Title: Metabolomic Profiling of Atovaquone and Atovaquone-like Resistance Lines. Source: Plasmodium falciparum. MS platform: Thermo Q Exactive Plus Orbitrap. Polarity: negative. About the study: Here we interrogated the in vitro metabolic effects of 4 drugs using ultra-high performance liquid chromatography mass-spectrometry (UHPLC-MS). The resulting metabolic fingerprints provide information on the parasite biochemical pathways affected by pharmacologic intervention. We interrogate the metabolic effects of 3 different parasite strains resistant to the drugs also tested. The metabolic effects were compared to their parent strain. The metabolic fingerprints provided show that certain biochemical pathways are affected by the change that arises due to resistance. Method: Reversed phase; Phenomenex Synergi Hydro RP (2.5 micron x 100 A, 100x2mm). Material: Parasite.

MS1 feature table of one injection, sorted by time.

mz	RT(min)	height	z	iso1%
593.527	19.25	2.9e5	1	38
721.549	19.25	2.0e5	1	47
543.474	19.25	1.1e5	-	-
649.491	19.25	9.6e4	-	-
607.506	19.25	6.9e4	-	-
463.249	19.25	5.9e4	-	-
747.528	19.25	5.4e4	-	-
695.606	19.25	5.0e4	-	-
679.503	19.25	4.8e4	-	-
723.565	19.26	2.1e5	1	48
592.542	19.26	1.6e5	1	45
576.402	19.26	1.5e5	1	46
627.532	19.26	1.2e5	1	40
554.490	19.26	1.1e5	-	-
681.518	19.26	1.0e5	-	-
431.273	19.26	1.0e5	-	-
429.278	19.26	1.0e5	-	-
625.517	19.26	9.8e4	-	-
608.537	19.26	8.0e4	-	-
362.284	19.26	7.2e4	-	-
720.518	19.26	6.6e4	-	-
651.507	19.26	6.5e4	-	-
418.354	19.26	6.3e4	-	-
734.569	19.26	6.3e4	-	-
683.496	19.26	6.2e4	-	-
733.512	19.26	6.1e4	-	-
721.512	19.26	5.7e4	-	-
664.455	19.26	5.7e4	-	-
709.513	19.26	5.6e4	-	-
700.422	19.26	5.4e4	-	-
705.517	19.26	4.9e4	-	-
690.507	19.26	4.8e4	-	-
716.556	19.27	3.3e5	1	39
675.602	19.27	2.9e5	1	38
609.522	19.27	2.8e5	1	47
422.295	19.27	2.4e5	-	-
386.328	19.27	2.2e5	-	-
338.234	19.27	2.1e5	1	23
666.470	19.27	2.0e5	1	41
663.507	19.27	2.0e5	1	37
663.470	19.27	2.0e5	1	35
665.523	19.27	1.8e5	1	34
694.574	19.27	1.8e5	1	49
430.256	19.27	1.5e5	-	-
527.479	19.27	1.5e5	-	-
555.474	19.27	1.4e5	1	35
471.292	19.27	1.3e5	-	-
719.533	19.27	1.3e5	1	54
553.459	19.27	1.3e5	1	38
594.412	19.27	1.2e5	1	43
624.460	19.27	1.2e5	-	-
485.432	19.27	1.1e5	-	-
707.496	19.27	9.8e4	-	-
688.491	19.27	9.0e4	-	-
616.395	19.27	8.8e4	-	-
610.553	19.27	8.6e4	-	-
680.485	19.27	8.4e4	-	-
646.480	19.27	8.0e4	-	-
403.237	19.27	7.0e4	-	-
662.475	19.27	6.8e4	-	-
575.441	19.27	6.7e4	-	-
512.480	19.27	6.7e4	-	-
647.537	19.27	6.5e4	-	-
392.316	19.27	6.4e4	-	-
682.611	19.27	5.6e4	-	-
709.549	19.27	5.5e4	-	-
652.455	19.27	5.4e4	-	-
707.533	19.27	5.3e4	-	-
372.312	19.27	5.3e4	-	-
682.465	19.27	5.2e4	-	-
623.537	19.27	5.1e4	-	-
446.346	19.27	4.8e4	-	-
260.187	19.28	3.1e5	-	-
362.235	19.28	2.3e5	-	-
730.501	19.28	1.7e5	1	45
611.538	19.28	1.5e5	1	33
680.595	19.28	1.1e5	1	43
622.553	19.28	1.1e5	-	-
583.506	19.28	1.1e5	-	-
650.547	19.28	8.2e4	-	-
362.217	19.28	8.1e4	-	-
331.216	19.28	7.7e4	-	-
626.548	19.28	7.4e4	-	-
624.569	19.28	7.2e4	-	-
693.480	19.28	7.1e4	-	-
297.255	19.28	6.7e4	-	-
665.486	19.28	6.6e4	-	-
692.486	19.28	6.6e4	-	-
718.502	19.28	5.7e4	-	-
597.522	19.28	5.2e4	-	-
484.048	19.28	5.1e4	-	-
678.580	19.28	4.9e4	-	-
269.176	19.28	4.8e4	-	-
432.338	19.28	4.8e4	-	-
662.585	19.30	3.0e5	1	36
658.442	19.31	1.2e5	1	41
672.460	19.31	8.7e4	-	-
749.544	19.31	8.6e4	-	-
691.501	19.31	8.0e4	-	-
415.354	19.31	4.6e4	-	-
595.506	19.32	2.5e5	1	31
636.460	19.32	2.4e5	1	34
263.213	19.32	2.2e5	1	21
304.192	19.32	1.8e5	1	24
717.518	19.32	1.6e5	1	45
617.488	19.32	1.3e5	-	-
347.234	19.32	1.2e5	-	-
535.412	19.32	1.0e5	-	-
553.422	19.32	8.2e4	-	-
622.516	19.32	6.3e4	-	-
564.439	19.32	6.3e4	-	-
331.260	19.32	6.2e4	-	-
484.448	19.32	5.6e4	-	-
604.470	19.32	2.8e5	1	36
537.391	19.32	2.2e5	1	31
568.433	19.32	1.7e5	-	-
551.407	19.32	1.4e5	1	30
372.250	19.32	1.2e5	-	-
301.250	19.32	1.1e5	-	-
617.465	19.32	8.5e4	-	-
467.222	19.32	7.6e4	-	-
525.391	19.32	6.5e4	-	-
373.244	19.32	6.4e4	-	-
622.481	19.32	6.0e4	-	-
469.365	19.32	6.0e4	-	-
466.329	19.32	5.7e4	-	-
737.546	19.32	5.0e4	-	-
566.454	19.32	4.9e4	-	-
566.418	19.33	1.2e5	1	40
495.344	19.33	1.0e5	-	-
618.449	19.33	9.6e4	-	-
559.373	19.33	9.0e4	-	-
564.402	19.33	7.9e4	-	-
552.438	19.33	6.5e4	-	-
411.250	19.33	6.2e4	-	-
398.266	19.33	6.2e4	-	-
620.465	19.33	5.7e4	-	-
634.444	19.33	5.1e4	-	-
424.355	19.33	4.7e4	-	-
355.224	19.34	3.3e5	1	16
373.220	19.34	2.3e5	-	-
372.214	19.34	1.7e5	-	-
608.428	19.34	1.3e5	1	31
470.397	19.34	1.1e5	1	47
610.444	19.34	7.2e4	-	-
567.402	19.34	7.0e4	-	-
550.386	19.34	6.9e4	-	-
332.244	19.34	6.7e4	-	-
638.476	19.34	5.7e4	-	-
620.428	19.34	5.2e4	-	-
527.407	19.34	5.2e4	-	-
265.181	19.34	5.2e4	-	-
287.206	19.34	4.7e4	-	-
469.329	19.35	2.5e5	1	28
280.179	19.35	2.4e5	1	16
441.170	19.35	1.2e5	-	-
610.481	19.35	9.0e4	-	-
603.438	19.35	5.0e4	-	-
609.460	19.36	1.9e5	1	32
413.266	19.36	1.4e5	-	-
341.161	19.36	9.8e4	-	-
624.496	19.36	7.3e4	-	-
324.291	19.36	6.5e4	-	-
569.418	19.37	1.2e5	-	-
644.465	19.37	1.2e5	1	34
522.355	19.37	7.7e4	-	-
396.239	19.37	6.2e4	-	-
453.370	19.38	2.5e5	1	27
409.271	19.38	1.7e5	-	-
590.418	19.38	1.0e5	-	-
539.407	19.38	6.5e4	-	-
331.224	19.38	6.4e4	-	-
339.302	19.38	5.6e4	-	-
400.271	19.38	4.8e4	-	-
529.138	19.38	4.7e4	-	-
385.308	19.39	2.5e5	1	24
385.227	19.39	1.3e5	-	-
356.317	19.39	1.2e5	-	-
336.195	19.39	1.2e5	-	-
393.349	19.39	1.1e5	-	-
393.968	19.39	1.1e5	-	-
361.243	19.39	9.8e4	-	-
387.250	19.39	6.5e4	-	-
271.203	19.39	5.3e4	-	-
431.292	19.39	5.2e4	-	-
274.203	19.40	2.0e5	-	-
592.433	19.40	1.8e5	1	39
293.187	19.40	1.5e5	-	-
588.402	19.40	1.2e5	1	35
747.565	19.40	1.1e5	1	44
562.423	19.40	1.0e5	-	-
319.216	19.40	7.6e4	-	-
788.944	19.40	7.2e4	-	-
269.223	19.40	6.2e4	-	-
440.264	19.40	6.0e4	-	-
990.153	19.40	5.5e4	-	-
412.246	19.40	5.4e4	-	-
333.255	19.40	5.3e4	-	-
354.248	19.40	4.7e4	-	-
311.234	19.41	2.3e5	1	20
305.208	19.41	2.0e5	-	-
405.259	19.41	1.4e5	1	25
388.233	19.41	1.3e5	-	-
494.397	19.41	1.1e5	-	-
639.470	19.41	9.3e4	-	-
368.292	19.41	8.5e4	-	-
667.538	19.41	8.3e4	-	-
391.274	19.41	7.1e4	-	-
347.211	19.41	6.4e4	-	-
538.386	19.41	5.8e4	-	-
303.218	19.41	5.7e4	-	-
561.391	19.41	5.3e4	-	-
481.201	19.41	5.2e4	-	-
411.323	19.41	4.7e4	-	-
285.126	19.42	1.7e5	-	-
425.266	19.42	1.3e5	-	-
336.218	19.42	1.3e5	-	-
355.297	19.42	1.2e5	-	-
322.239	19.42	1.2e5	-	-
257.176	19.42	1.1e5	-	-
332.223	19.42	9.8e4	-	-
507.344	19.42	8.1e4	-	-
563.407	19.42	8.0e4	-	-
316.169	19.42	7.2e4	-	-
549.391	19.42	7.1e4	-	-
293.224	19.42	6.8e4	-	-
542.479	19.42	6.8e4	-	-
354.240	19.42	6.1e4	-	-
439.345	19.42	5.9e4	-	-
442.318	19.42	5.1e4	-	-
392.245	19.42	4.8e4	-	-
441.406	19.42	4.8e4	-	-
323.271	19.43	2.5e5	1	24
435.270	19.43	1.5e5	-	-
398.255	19.43	8.8e4	-	-
404.262	19.43	8.3e4	-	-
434.273	19.43	7.0e4	-	-
394.333	19.43	6.9e4	-	-
283.203	19.43	6.1e4	-	-
413.339	19.43	6.0e4	-	-
579.402	19.43	5.7e4	-	-
387.236	19.43	5.6e4	-	-
375.242	19.43	5.4e4	-	-
403.260	19.43	5.1e4	-	-
420.295	19.43	4.6e4	-	-
444.308	19.44	6.9e4	-	-
389.245	19.44	5.3e4	-	-
294.208	19.45	2.4e5	-	-
384.240	19.45	2.3e5	1	24
382.260	19.45	1.7e5	-	-
251.153	19.45	1.1e5	-	-
330.184	19.45	1.1e5	-	-
521.360	19.45	1.0e5	-	-
379.224	19.45	7.7e4	-	-
353.253	19.45	7.4e4	-	-
415.282	19.45	7.2e4	-	-
368.154	19.45	6.8e4	-	-
323.198	19.45	6.6e4	-	-
426.298	19.45	6.6e4	-	-
410.340	19.45	6.5e4	-	-
487.248	19.45	5.3e4	-	-
377.245	19.45	5.3e4	-	-
594.449	19.45	4.9e4	-	-
333.173	19.45	4.8e4	-	-
386.255	19.46	2.0e5	1	27
362.282	19.46	1.6e5	-	-
497.360	19.46	9.0e4	-	-
302.189	19.46	6.4e4	-	-
400.318	19.46	6.0e4	-	-
334.180	19.46	4.8e4	-	-
420.324	19.47	5.7e4	-	-
285.226	19.47	4.8e4	-	-
565.423	19.47	4.7e4	-	-
290.176	19.48	1.8e5	-	-
457.365	19.48	1.1e5	-	-
394.308	19.48	7.6e4	-	-
364.250	19.48	6.4e4	-	-
361.250	19.48	5.5e4	-	-
384.276	19.48	4.8e4	-	-
306.184	19.49	6.4e4	-	-
473.218	19.49	5.2e4	-	-
398.274	19.50	4.7e4	-	-
350.234	19.51	2.6e5	1	22
609.522	19.51	2.4e5	1	40
597.522	19.51	2.0e5	1	37
318.229	19.51	1.9e5	-	-
692.559	19.51	1.4e5	1	40
593.527	19.51	1.3e5	1	49
395.244	19.51	1.0e5	-	-
611.538	19.51	9.9e4	-	-
719.570	19.51	9.8e4	-	-
350.282	19.51	9.6e4	-	-
576.511	19.51	9.1e4	-	-
625.517	19.51	8.0e4	-	-
585.522	19.51	7.6e4	-	-
595.506	19.51	7.6e4	-	-
401.266	19.51	7.1e4	-	-
553.459	19.51	7.0e4	-	-
607.506	19.51	6.9e4	-	-
525.427	19.51	6.5e4	-	-
415.354	19.51	6.3e4	-	-
250.201	19.51	5.8e4	-	-
372.276	19.51	5.8e4	-	-
362.245	19.51	5.5e4	-	-
476.349	19.51	5.4e4	-	-
659.549	19.51	5.2e4	-	-
575.441	19.51	4.9e4	-	-
704.558	19.51	4.9e4	-	-
647.537	19.51	4.6e4	-	-
653.621	19.52	2.7e5	1	43
422.295	19.52	1.6e5	-	-
621.522	19.52	1.5e5	1	40
491.347	19.52	1.3e5	-	-
675.603	19.52	1.2e5	1	41
555.475	19.52	9.4e4	-	-
485.433	19.52	9.2e4	-	-
446.347	19.52	8.3e4	-	-
430.338	19.52	7.9e4	-	-
314.939	19.52	7.5e4	-	-
694.575	19.52	6.4e4	-	-
709.585	19.52	6.2e4	-	-
680.558	19.52	5.6e4	-	-
640.528	19.52	5.6e4	-	-
624.532	19.52	5.4e4	-	-
819.695	19.52	5.3e4	-	-
386.328	19.52	5.3e4	-	-
490.313	19.52	4.8e4	-	-
666.543	19.52	4.8e4	-	-
514.372	19.53	2.6e5	-	-
471.361	19.53	2.0e5	1	23
328.249	19.53	1.3e5	-	-
526.495	19.53	1.2e5	1	36
462.341	19.53	9.8e4	-	-
626.548	19.53	8.1e4	-	-
403.274	19.53	7.5e4	-	-
440.358	19.53	7.1e4	-	-
255.160	19.53	6.9e4	-	-
329.208	19.53	6.8e4	-	-
627.533	19.53	6.6e4	-	-
570.522	19.53	6.3e4	-	-
710.570	19.53	6.0e4	-	-
392.316	19.53	6.0e4	-	-
542.367	19.53	5.9e4	-	-
419.330	19.53	5.8e4	-	-
758.640	19.53	5.8e4	-	-
509.269	19.53	5.5e4	-	-
749.581	19.53	5.5e4	-	-
680.596	19.53	5.2e4	-	-
376.232	19.53	4.7e4	-	-
349.227	19.54	2.1e5	-	-
463.337	19.54	2.0e5	1	19
487.300	19.54	1.9e5	1	27
640.564	19.54	1.1e5	1	39
486.304	19.54	9.0e4	-	-
410.255	19.54	8.8e4	-	-
351.224	19.54	7.1e4	-	-
481.348	19.54	6.5e4	-	-
424.355	19.54	6.4e4	-	-
316.936	19.54	6.3e4	-	-
404.227	19.54	6.1e4	-	-
277.192	19.54	4.8e4	-	-
543.363	19.55	1.2e5	-	-
499.248	19.55	7.4e4	-	-
723.601	19.55	7.0e4	-	-
481.201	19.55	6.3e4	-	-
421.271	19.56	2.8e5	1	27
439.354	19.56	2.8e5	-	-
314.234	19.56	2.4e5	1	20
362.255	19.56	1.1e5	-	-
374.274	19.56	6.6e4	-	-
376.245	19.56	5.7e4	-	-
294.219	19.56	5.6e4	-	-
265.192	19.56	5.3e4	-	-
708.554	19.56	4.8e4	-	-
457.291	19.56	4.7e4	-	-
412.271	19.57	2.0e5	1	23
608.538	19.57	1.2e5	1	42
342.265	19.57	1.2e5	-	-
424.344	19.57	5.7e4	-	-
691.575	19.57	5.7e4	-	-
343.213	19.57	5.6e4	-	-
373.235	19.57	5.5e4	-	-
307.239	19.57	4.8e4	-	-
838.941	19.58	1.0e5	-	-
321.255	19.58	8.1e4	-	-
396.972	19.58	7.0e4	-	-
282.227	19.58	5.6e4	-	-
333.255	19.58	5.3e4	-	-
293.176	19.58	4.8e4	-	-
418.967	19.59	2.7e5	-	-
540.402	19.59	1.8e5	1	38
485.396	19.59	1.8e5	1	32
579.472	19.59	1.6e5	1	32
317.200	19.59	1.4e5	-	-
508.376	19.59	1.2e5	-	-
426.323	19.59	1.0e5	-	-
334.180	19.59	4.8e4	-	-
319.197	19.59	4.8e4	-	-
419.468	19.59	4.8e4	-	-
481.365	19.59	4.6e4	-	-
